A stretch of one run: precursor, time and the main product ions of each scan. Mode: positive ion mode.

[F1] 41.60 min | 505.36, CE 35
271.18[100], 414.20[7], 416.10[7], 437.80[6], 438.57[7], 458.14[10], 459.11[25], 460.07[10], 482.01[8], 486.03[9], 487.26[15], 488.40[11], 490.32[7], 494.34[8]

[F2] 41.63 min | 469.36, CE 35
235.25[100], 297.17[18], 372.61[21], 381.17[28], 382.27[19], 423.21[28], 424.39[28], 425.27[23], 427.24[30], 450.48[39], 451.22[31], 452.16[27], 453.14[24], 458.85[22]

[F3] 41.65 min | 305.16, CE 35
144.91[4], 216.55[10], 258.01[4], 259.14[7], 260.26[7], 263.97[7], 265.01[6], 268.13[4], 276.01[6], 282.02[3], 285.50[5], 287.26[30], 288.97[100], 305.33[17]

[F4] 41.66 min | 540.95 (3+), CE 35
385.16[8], 491.48[14], 497.85[5], 509.54[7], 510.25[6], 525.22[4], 525.93[5], 582.72[2], 680.16[4], 736.57[100], 737.52[18]

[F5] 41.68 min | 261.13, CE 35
98.08[60], 99.01[5], 140.16[8], 186.08[5], 215.14[7], 218.96[17], 220.02[5], 221.09[9], 240.12[6], 242.14[23], 243.11[12], 244.24[13], 251.56[7], 261.13[100]

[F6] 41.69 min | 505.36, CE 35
271.24[100], 329.19[6], 417.66[5], 430.66[6], 435.59[5], 445.07[7], 458.46[9], 459.16[19], 460.33[8], 461.24[6], 462.35[5], 468.78[6], 486.19[14], 487.24[10]

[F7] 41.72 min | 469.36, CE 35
235.23[100], 381.32[36], 387.22[35], 424.16[59], 426.52[33], 427.21[52], 427.90[34], 450.11[55], 451.05[58], 452.23[67], 453.20[27], 453.89[24], 458.85[53], 459.74[36]

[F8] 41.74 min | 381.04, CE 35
311.96[100], 312.95[13], 313.95[9]

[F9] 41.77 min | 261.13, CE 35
97.99[86], 99.02[7], 126.06[6], 144.15[8], 204.29[10], 215.15[20], 217.20[9], 218.93[30], 219.95[7], 221.00[9], 242.25[26], 243.24[22], 244.19[15], 261.12[100]

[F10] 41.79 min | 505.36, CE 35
271.19[100], 416.47[6], 423.07[8], 430.56[8], 439.33[5], 459.05[30], 460.02[8], 461.04[4], 463.76[6], 469.16[7], 480.99[5], 486.25[19], 487.18[11], 488.22[9]

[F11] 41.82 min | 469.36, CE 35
235.27[100], 297.09[29], 423.98[27], 425.19[28], 427.07[43], 428.98[47], 430.46[30], 433.47[27], 438.06[41], 450.09[96], 451.25[49], 452.14[98], 452.94[44], 459.32[39]

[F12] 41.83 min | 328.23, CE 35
133.07[4], 177.01[3], 206.14[4], 250.97[6], 283.15[100], 284.14[15]

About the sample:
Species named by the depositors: Lotus japonicus
Mass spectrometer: LTQ-FT (Thermo Fisher Scientific)
Run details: tissue: leaf; ecotype: MG-20; organism: Lotus japonicus
Dataset: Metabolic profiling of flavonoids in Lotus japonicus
